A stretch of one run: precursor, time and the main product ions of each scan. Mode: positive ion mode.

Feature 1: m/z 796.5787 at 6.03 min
779.517: 999
233.190: 559
321.238: 413
352.325: 413
365.130: 373
218.927: 359
447.319: 359
151.111: 346
133.084: 333
587.271: 333
750.474: 333
242.986: 320
454.229: 320
117.093: 306
121.099: 306
189.071: 306
197.054: 306
252.947: 306
607.782: 306
103.058: 293
115.052: 293
187.069: 293

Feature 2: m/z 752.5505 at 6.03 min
233.188: 999
735.489: 745
365.138: 682
735.091: 539
308.169: 507
327.113: 460
736.492: 460
134.094: 428
749.454: 428
583.204: 412
159.111: 396
208.121: 396
277.214: 396
303.229: 396
309.199: 396
686.136: 396
119.084: 380
155.112: 380
325.182: 380
493.285: 380
555.304: 380
140.113: 365

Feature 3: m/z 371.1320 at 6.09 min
105.034: 999
163.075: 856
164.078: 135
309.096: 101
106.037: 88
353.268: 78
235.007: 69
316.004: 60
261.025: 55
357.042: 51
354.276: 49
283.260: 48
192.010: 47
311.053: 46
166.999: 44
181.014: 39
260.160: 39
247.003: 38
274.014: 36
283.039: 36
267.023: 35
108.975: 34

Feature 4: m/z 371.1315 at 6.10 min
105.034: 999
163.076: 988
164.077: 138
106.038: 127
369.123: 106
309.094: 102
293.035: 95
256.014: 93
353.269: 83
354.339: 78
357.040: 78
311.044: 70
193.028: 61
359.700: 61
119.090: 59
157.109: 57
310.092: 57
354.272: 57
279.227: 55
230.997: 53
253.207: 53
149.134: 51

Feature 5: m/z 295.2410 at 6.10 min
277.217: 999
151.111: 540
161.133: 218
241.199: 210
231.214: 191
197.012: 183
278.215: 180
249.218: 150
147.118: 128
171.119: 120
293.214: 115
148.118: 112
163.988: 112
259.202: 106
163.148: 101
133.100: 96
236.169: 93
232.214: 87
162.137: 82
135.117: 79
121.103: 76
279.235: 74

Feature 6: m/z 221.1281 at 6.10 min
105.034: 999
179.002: 411
215.022: 367
197.011: 350
160.989: 180
163.076: 150
116.999: 116
106.037: 112
165.994: 88
209.066: 88
180.002: 82
132.972: 71
105.072: 68
130.980: 65
164.075: 65
180.998: 65
210.067: 65
219.036: 61

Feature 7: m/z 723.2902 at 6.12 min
381.110: 999
382.113: 193
383.112: 107
384.113: 35
125.093: 13
362.123: 13
364.125: 13
549.790: 13
269.197: 12
554.283: 12
211.134: 12
105.033: 12
111.044: 12
167.102: 12
193.979: 12
554.236: 12
149.097: 11
191.104: 11
215.169: 11
267.068: 11
269.922: 11
351.154: 11

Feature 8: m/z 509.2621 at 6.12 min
362.128: 999
503.137: 248
163.076: 135
105.034: 107
381.098: 91
399.113: 91
504.140: 87
363.132: 86
319.048: 68
364.126: 67
400.115: 56
382.109: 54
283.025: 53
207.178: 29
385.096: 29
143.106: 28
164.080: 26
193.160: 25
248.079: 25
270.007: 25
336.260: 25
104.106: 24

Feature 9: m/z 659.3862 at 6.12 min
365.135: 999
362.127: 259
366.141: 226
105.034: 115
363.135: 103
491.267: 103
171.114: 98
163.076: 93
455.361: 80
488.238: 78
155.072: 70
185.087: 68
358.220: 68
578.365: 68
135.118: 65
464.777: 65
512.258: 65
129.069: 63
301.183: 63
323.120: 63
327.236: 63
364.129: 63

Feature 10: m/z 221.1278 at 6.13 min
105.033: 999
163.075: 332
197.014: 202
215.020: 185
179.001: 98
164.084: 69
149.065: 64
163.107: 62
216.019: 62
209.062: 59
199.015: 57
112.986: 54
150.979: 49
202.016: 49
160.990: 34

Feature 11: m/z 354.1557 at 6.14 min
293.119: 999
163.075: 876
105.034: 859
229.134: 543
294.124: 456
123.095: 421
271.112: 421
164.075: 386
333.201: 386
124.048: 368
149.136: 368
177.061: 351
325.088: 351
334.294: 351
267.046: 333
279.107: 333

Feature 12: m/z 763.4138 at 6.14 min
421.232: 999
422.233: 268
437.087: 258
105.035: 206
365.135: 204
160.991: 184
146.980: 142
321.148: 140
179.001: 125
221.056: 120
163.074: 115
436.096: 88
761.215: 88
423.234: 86
225.083: 83
669.320: 79
132.045: 76
760.210: 74
435.087: 71
215.050: 69
330.032: 66
362.140: 66

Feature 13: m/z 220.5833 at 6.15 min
105.033: 999
209.066: 953
218.070: 544
163.076: 498
215.025: 245
210.069: 238
179.000: 224
200.059: 171
197.008: 167
116.997: 142
160.992: 139
208.123: 132
195.869: 107
218.995: 89
219.077: 89
106.038: 85
186.121: 85
212.066: 85
151.990: 82
177.040: 82
195.047: 82
180.004: 78

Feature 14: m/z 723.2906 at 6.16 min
381.109: 999
382.111: 198
365.134: 132
383.110: 130
689.445: 78
454.966: 68
197.020: 66
430.232: 66
486.719: 64
491.357: 64
379.176: 61
550.741: 61
584.280: 59
721.505: 59
155.987: 56
417.270: 56
484.222: 56
663.376: 56
233.078: 54
277.090: 54
319.197: 54
387.057: 54

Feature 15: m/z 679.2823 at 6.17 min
365.136: 999
337.104: 311
366.141: 245
338.108: 72
367.141: 44
337.201: 30
340.107: 19
676.445: 15
339.108: 14
677.416: 14
663.505: 12
339.196: 12
359.964: 12
130.076: 11
265.203: 11
343.144: 11
645.357: 11
163.074: 10
279.186: 10

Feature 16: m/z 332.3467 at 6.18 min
149.059: 999
105.033: 238
150.063: 148
240.266: 88
111.084: 80
299.701: 80
303.250: 65
285.133: 62
91.056: 60
117.003: 60
160.086: 57
163.077: 57
129.017: 54
215.187: 54
264.902: 54
295.076: 54
109.100: 52
145.101: 52
151.094: 52
169.094: 52
241.275: 52
161.133: 49

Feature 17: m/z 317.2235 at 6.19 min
149.060: 999
150.065: 260
105.034: 140
161.130: 135
263.237: 122
119.085: 104
151.066: 88
193.156: 88
143.113: 86
179.149: 75
204.059: 75
128.138: 73
95.085: 70
264.239: 70
226.086: 65
298.171: 65
107.035: 62
121.107: 62
123.117: 62
159.069: 62
221.201: 62
225.146: 62

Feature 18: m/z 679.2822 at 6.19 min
365.135: 999
337.104: 541
366.139: 318
367.143: 115
338.106: 92
337.205: 84
335.218: 42
357.204: 40
237.116: 39
186.110: 36
124.081: 35
243.184: 31
445.785: 31
191.107: 30
259.081: 30
269.188: 30
324.673: 30
368.153: 30
380.715: 30
343.237: 28
667.295: 28
676.307: 28

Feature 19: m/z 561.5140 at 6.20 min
105.069: 999
149.060: 681
509.364: 681
543.476: 681
482.342: 636
541.371: 613
187.066: 590
119.084: 567
135.113: 567
159.079: 567
201.161: 567
495.885: 567
545.876: 567
107.085: 545
109.102: 545
300.307: 545
305.167: 545
544.478: 545
95.084: 522
137.094: 522
227.128: 522
266.218: 522

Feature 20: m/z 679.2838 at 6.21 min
365.136: 999
337.105: 395
366.140: 202
338.107: 124
367.145: 63
339.111: 55
319.194: 41
117.070: 36
335.178: 30
179.024: 25
661.434: 25
677.361: 25
237.078: 22
335.125: 20
522.301: 20
677.435: 20
381.235: 20
417.746: 20
155.084: 19
171.119: 19
173.136: 19
337.206: 19

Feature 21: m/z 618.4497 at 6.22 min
438.359: 999
439.362: 318
600.413: 301
456.367: 183
138.090: 128
420.348: 118
440.361: 109
94.065: 106
601.413: 99
139.093: 96
321.246: 94
335.124: 86
457.374: 84
616.390: 84
110.095: 72
126.094: 72
582.427: 72
210.026: 69
121.083: 67
586.411: 64
141.094: 62
189.106: 62

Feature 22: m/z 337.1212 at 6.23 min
335.125: 999
335.217: 331
322.127: 235
296.173: 191
151.094: 184
200.032: 184
293.006: 184
297.173: 184
247.228: 176
293.095: 176
309.251: 176
133.089: 169
152.010: 169
175.148: 169
239.970: 169
303.244: 169
321.261: 169
322.248: 169
105.074: 162
313.173: 162
320.263: 162
171.130: 154

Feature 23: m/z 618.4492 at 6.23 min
438.356: 999
439.358: 481
600.412: 319
456.369: 167
138.091: 163
337.103: 158
601.410: 118
126.093: 102
338.102: 93
156.102: 81
457.362: 72
187.151: 68
408.350: 68
420.348: 68
120.082: 66
365.139: 66
409.367: 66
199.141: 63
145.053: 61
602.417: 61
131.078: 59
300.293: 59

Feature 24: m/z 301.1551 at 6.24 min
245.078: 999
287.215: 381
162.135: 321
285.100: 321
219.101: 309
277.156: 309
96.091: 297
111.122: 297
119.095: 297
139.108: 297
109.101: 286
123.116: 286
282.150: 286
285.286: 286
112.990: 274
178.030: 274
191.170: 274
209.074: 274
219.001: 274
264.155: 274
105.031: 262
180.146: 262

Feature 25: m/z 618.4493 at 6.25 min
438.357: 999
337.103: 567
600.410: 295
456.367: 266
439.362: 251
338.106: 236
138.093: 202
601.411: 154
420.348: 150
457.376: 124
156.102: 114
317.206: 112
402.335: 107
145.101: 89
120.080: 84
365.139: 82
97.099: 74
339.107: 72
599.565: 70
602.382: 67
155.109: 59
227.005: 59

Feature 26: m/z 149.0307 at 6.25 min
121.031: 999
105.033: 705
122.039: 294
106.038: 270
93.034: 259
130.010: 259
130.029: 259
132.043: 259
121.101: 247

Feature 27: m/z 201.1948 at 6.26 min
117.089: 999
103.076: 916
145.122: 515
131.108: 439
95.084: 401
121.101: 371
109.101: 356
97.991: 303
111.117: 250
135.944: 235
170.101: 235
123.117: 227
118.098: 204
104.080: 189
156.091: 189
168.102: 189
159.135: 182
124.964: 174
155.012: 174
158.958: 174
177.140: 174
99.082: 167

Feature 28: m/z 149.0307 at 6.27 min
105.035: 999
121.028: 624
110.011: 221
122.032: 202
104.941: 192

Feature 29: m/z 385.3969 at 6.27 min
324.325: 999
325.328: 235
376.722: 92
131.092: 89
105.002: 85
347.305: 85
169.089: 82
191.110: 78
367.704: 78
383.242: 78
105.070: 75
125.127: 75
198.032: 75
319.997: 75
365.055: 75
383.312: 75
193.199: 72
210.104: 72
285.335: 72
329.242: 72
344.155: 72
346.664: 68

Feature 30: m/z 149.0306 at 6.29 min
121.029: 999
105.034: 133
122.028: 113
92.992: 42
111.043: 42
106.038: 40
135.090: 40
93.034: 38
130.969: 38
85.973: 36
121.101: 36

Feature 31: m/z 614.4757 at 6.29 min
337.105: 999
227.200: 886
597.419: 342
338.108: 179
301.143: 146
228.203: 141
598.422: 112
339.112: 64
477.256: 52
359.283: 50
599.429: 48
177.112: 44
302.143: 38
335.253: 35
221.134: 31
423.303: 31
306.127: 30
147.079: 26
101.059: 25
109.104: 25
133.084: 25
265.168: 25

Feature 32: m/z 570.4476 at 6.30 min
227.201: 999
553.394: 269
228.204: 135
149.022: 115
554.398: 91
205.086: 87
279.159: 64
229.205: 48
372.236: 44
535.332: 43
291.196: 40
536.316: 39
365.139: 37
221.141: 36
133.083: 36
177.110: 35
359.281: 32
397.226: 28
432.218: 25
250.160: 24
555.411: 24
91.058: 23

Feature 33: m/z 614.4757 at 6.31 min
337.105: 999
227.200: 509
338.107: 262
597.419: 239
598.422: 85
228.206: 72
595.404: 72
339.110: 66
301.141: 59
596.405: 59
319.224: 58
228.145: 55
133.084: 54
235.150: 50
335.210: 46
134.093: 42
612.473: 39
177.161: 38
389.301: 38
407.299: 38
99.080: 37
229.206: 37

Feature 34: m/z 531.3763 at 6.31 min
513.334: 999
229.140: 837
371.243: 764
529.342: 764
369.231: 750
387.236: 705
201.148: 602
511.383: 543
227.132: 456
344.256: 441
495.329: 411
528.392: 411
199.122: 397
386.189: 382
457.710: 382
121.107: 367
301.134: 367
141.115: 353
184.071: 353
245.188: 353
370.141: 353
399.277: 353

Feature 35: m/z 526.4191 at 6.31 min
227.201: 999
509.369: 399
228.203: 164
510.371: 115
315.252: 62
265.161: 38
492.380: 35
177.111: 32
385.709: 31
254.125: 29
319.236: 28
360.277: 27
227.171: 26
283.169: 26
347.242: 26
505.356: 26
227.281: 25
242.211: 25
516.374: 25
109.104: 24
181.159: 24
290.222: 24

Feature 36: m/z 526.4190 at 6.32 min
227.201: 999
509.367: 239
228.204: 166
133.088: 56
510.371: 51
511.368: 34
523.244: 27
301.136: 25
507.363: 25
309.191: 23
211.169: 22
245.235: 22
269.132: 22
474.376: 22
489.354: 22
204.124: 21
300.131: 21
336.256: 21
359.218: 21
506.351: 21
508.391: 21
514.722: 21

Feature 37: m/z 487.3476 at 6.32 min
313.270: 999
485.285: 927
484.368: 731
314.275: 660
261.110: 607
485.334: 553
415.194: 481
332.138: 464
459.422: 464
93.080: 446
109.098: 446
400.061: 446
449.782: 446
143.085: 428
228.206: 428
277.213: 428
305.240: 410
365.144: 410
125.100: 392
164.077: 392
419.173: 392
133.084: 375

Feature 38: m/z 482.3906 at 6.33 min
227.200: 999
465.340: 294
228.205: 185
313.273: 134
177.109: 87
466.349: 87
447.310: 80
464.374: 78
467.249: 78
107.088: 75
221.140: 68
161.061: 66
233.118: 66
335.131: 63
467.337: 63
189.047: 61
227.138: 61
291.192: 61
189.087: 58
201.164: 58
373.230: 58
141.089: 56

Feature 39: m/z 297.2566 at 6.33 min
169.122: 999
279.231: 718
153.126: 295
137.133: 284
95.086: 277
280.237: 256
123.117: 252
151.110: 249
277.215: 238
167.143: 235
155.142: 228
261.226: 220
109.101: 217
127.111: 217
123.081: 181
251.238: 181
135.113: 174
107.089: 164
257.250: 153
233.227: 139
243.212: 139
119.087: 132

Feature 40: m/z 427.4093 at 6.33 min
324.326: 999
325.330: 233
326.331: 28
269.308: 11
425.305: 11
350.190: 11
327.333: 10
121.107: 10

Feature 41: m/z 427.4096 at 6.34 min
324.326: 999
325.329: 255
326.333: 34

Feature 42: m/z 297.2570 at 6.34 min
169.123: 999
279.230: 697
123.117: 350
109.102: 335
127.111: 300
261.222: 274
135.120: 246
280.239: 235
153.130: 223
155.146: 220
209.153: 197
277.219: 192
257.246: 188
147.118: 174
233.224: 169
107.089: 150
251.234: 113
119.086: 110
137.098: 101
151.110: 101
278.216: 101
105.070: 98

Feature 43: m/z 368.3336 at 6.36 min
106.086: 999
366.139: 520
307.264: 250
350.301: 110
308.262: 99
107.089: 79
324.328: 77
329.192: 75
275.199: 73
345.209: 73
327.193: 69
346.206: 67
244.101: 59
203.177: 53
163.082: 51
349.286: 51
351.311: 51
95.086: 49
119.153: 47
121.104: 47
243.075: 47
156.106: 45

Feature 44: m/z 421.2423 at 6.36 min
341.267: 999
342.273: 224
419.276: 186
163.077: 174
160.008: 114
278.173: 110
109.100: 106
149.024: 106
205.162: 106
235.202: 106
119.083: 102
240.158: 102
312.153: 102
371.204: 102
419.181: 102
135.080: 97
245.060: 97
285.135: 97
175.143: 93
243.001: 93
111.115: 89
151.099: 89

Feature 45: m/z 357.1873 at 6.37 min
163.075: 999
105.033: 376
177.092: 212
119.049: 128
179.096: 45
132.084: 43
299.143: 43
106.032: 40
213.159: 40
215.035: 40
261.181: 40
355.279: 40
91.055: 38
105.072: 38
229.028: 38
236.090: 38
338.341: 38
178.093: 36
189.114: 36
98.975: 34
155.020: 34
164.080: 32

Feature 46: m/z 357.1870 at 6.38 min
163.075: 999
177.090: 495
105.034: 390
119.049: 186
338.340: 150
120.050: 113
355.279: 73
91.053: 71
319.221: 59
353.195: 57
178.098: 51
355.099: 51
279.242: 49
339.346: 49
170.119: 44
164.084: 42
233.069: 42
339.256: 42
298.157: 41
194.109: 39
321.339: 39
305.258: 37

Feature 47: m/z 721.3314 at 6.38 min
365.136: 999
379.153: 877
380.151: 440
366.139: 247
705.482: 140
353.201: 112
703.388: 112
381.104: 103
95.088: 100
177.172: 100
377.282: 100
202.045: 87
706.872: 87
290.168: 84
381.159: 81
689.797: 78
107.087: 75
247.210: 75
340.722: 75
410.709: 75
574.236: 75
93.070: 72

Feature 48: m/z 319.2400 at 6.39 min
165.162: 999
265.164: 960
151.065: 922
107.013: 883
223.133: 883
243.184: 883
247.832: 883
182.171: 845
290.076: 845
152.061: 768
227.227: 768
105.072: 730
311.072: 730
149.062: 653

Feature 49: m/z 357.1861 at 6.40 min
163.076: 999
105.034: 460
177.090: 415
178.095: 116
319.232: 116
355.110: 97
119.048: 84
338.341: 72
191.052: 70
325.669: 54
148.084: 52
237.191: 52
107.041: 48
135.046: 48
338.085: 48
343.241: 48
105.072: 45
120.050: 45
280.253: 45
355.284: 45
127.035: 43
131.085: 43

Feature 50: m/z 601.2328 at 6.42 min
149.059: 999
422.363: 629
381.085: 481
365.141: 429
133.087: 333
163.075: 303
423.370: 296
233.078: 289
165.081: 281
141.114: 274
194.088: 259
424.370: 252
318.206: 222
179.093: 215
440.372: 215
153.129: 207
184.090: 207
221.138: 207
451.854: 207
235.171: 200
547.372: 200
193.116: 192

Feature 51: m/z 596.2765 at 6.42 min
149.060: 999
163.075: 873
105.033: 611
193.086: 469
341.103: 328
164.078: 157
399.145: 140
509.268: 133
194.096: 131
369.137: 131
221.119: 128
370.142: 121
342.113: 107
106.036: 90
150.059: 76
578.393: 74
186.100: 64
243.119: 64
400.153: 64
594.317: 64
254.153: 62
298.834: 62

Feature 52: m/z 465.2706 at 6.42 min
385.292: 999
463.302: 255
386.295: 239
253.216: 71
283.170: 69
391.222: 68
133.087: 66
462.384: 66
265.167: 49
364.316: 49
363.302: 47
117.089: 45
199.124: 43
309.091: 43
203.134: 42
362.231: 42
168.077: 40
421.170: 40
437.175: 40
438.148: 40
131.051: 38
187.083: 38

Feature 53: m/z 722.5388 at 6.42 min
379.151: 999
365.135: 609
184.075: 282
380.155: 259
366.140: 168
381.106: 102
121.064: 88
705.473: 88
151.116: 83
523.901: 77
720.459: 77
112.083: 74
597.644: 74
719.759: 74
210.136: 71
219.124: 71
343.210: 71
381.151: 71
389.078: 71
115.054: 68
159.119: 68
382.117: 68

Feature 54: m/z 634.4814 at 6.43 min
617.424: 999
337.099: 336
133.084: 326
339.157: 321
291.231: 306
177.109: 281
221.137: 266
247.201: 261
335.259: 256
211.131: 251
491.289: 241
618.430: 241
619.428: 231
339.102: 201
320.760: 196
455.346: 191
319.231: 186
131.082: 176
309.193: 176
328.326: 166
440.353: 161
318.189: 156

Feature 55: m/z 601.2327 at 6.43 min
422.362: 999
365.134: 919
366.133: 505
261.110: 484
593.907: 414
440.371: 384
231.212: 303
342.761: 303
583.439: 293
300.183: 273
302.170: 262
594.419: 262
594.908: 262
96.087: 252
257.071: 252
105.065: 242
307.251: 242
310.774: 242
450.284: 242
559.420: 242
596.886: 242
598.393: 242

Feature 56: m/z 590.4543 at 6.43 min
573.399: 999
133.090: 476
574.410: 397
177.112: 314
335.263: 235
265.162: 225
317.246: 199
107.082: 188
447.254: 188
221.137: 162
146.094: 157
165.098: 157
218.101: 141
311.693: 136
245.163: 131
206.000: 125
222.152: 125
252.192: 125
555.386: 125
105.072: 120
119.042: 120
289.220: 120

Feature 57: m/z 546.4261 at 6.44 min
529.370: 999
530.380: 395
403.232: 315
133.083: 249
337.105: 155
543.333: 151
292.235: 142
538.833: 129
125.133: 120
147.081: 120
187.150: 120
253.137: 120
544.330: 120
350.245: 115
277.189: 111
329.209: 111
383.712: 111
450.271: 111
137.096: 106
205.011: 106
227.134: 106
363.223: 106

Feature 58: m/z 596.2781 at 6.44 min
163.076: 999
149.060: 799
509.273: 799
133.084: 571
105.032: 528
341.108: 471
594.329: 442
164.080: 428
593.364: 428
593.429: 428
315.284: 414
265.164: 371
371.166: 357
571.804: 357
441.254: 343
531.378: 343
554.348: 343
222.139: 328
325.235: 328
586.914: 328
144.083: 314
145.101: 314

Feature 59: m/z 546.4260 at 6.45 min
529.372: 999
403.231: 469
530.378: 442
291.228: 276
337.103: 163
247.207: 154
177.111: 145
297.170: 145
133.089: 129
119.048: 97
254.144: 94
335.258: 94
531.385: 87
543.322: 83
336.260: 78
485.351: 78
131.112: 74
249.145: 74
263.183: 74
335.167: 71
404.234: 71
135.085: 69

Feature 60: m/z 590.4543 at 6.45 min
573.402: 999
574.407: 984
447.256: 287
133.087: 282
177.114: 282
221.139: 231
243.119: 195
119.085: 190
292.243: 169
105.076: 164
159.116: 154
448.264: 149
131.070: 143
268.187: 138
185.095: 133
247.212: 133
160.995: 128
235.127: 128
364.243: 123
367.205: 123
424.875: 123
427.357: 123

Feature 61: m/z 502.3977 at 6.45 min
485.347: 999
359.206: 462
360.215: 202
247.206: 166
291.230: 166
271.151: 160
221.138: 153
163.074: 140
486.356: 140
121.062: 137
316.190: 127
133.086: 120
420.175: 111
211.104: 94
317.080: 94
317.264: 91
481.147: 88
108.087: 81
499.291: 81
105.070: 78
217.195: 78
335.367: 78

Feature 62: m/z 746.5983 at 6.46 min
744.544: 999
729.526: 357
283.103: 330
401.261: 303
423.282: 303
149.131: 241
365.129: 241
547.328: 241
728.526: 241
314.053: 232
105.072: 223
227.127: 223
309.094: 223
125.140: 214
353.206: 214
629.062: 214
730.525: 214
315.294: 205
521.061: 205
743.849: 205
744.471: 205
114.101: 196

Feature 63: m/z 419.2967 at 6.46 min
163.075: 999
105.034: 494
164.078: 201
417.258: 112
353.209: 86
190.116: 83
299.288: 83
171.132: 80
223.160: 80
248.085: 80
221.108: 74
416.247: 74
173.130: 65
247.178: 65
219.136: 62
139.119: 59
255.207: 59
401.183: 59
417.303: 59
106.034: 56
195.055: 56
210.119: 56

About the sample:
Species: Homo sapiens
Mass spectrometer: maXis
Material: skin swab
Study: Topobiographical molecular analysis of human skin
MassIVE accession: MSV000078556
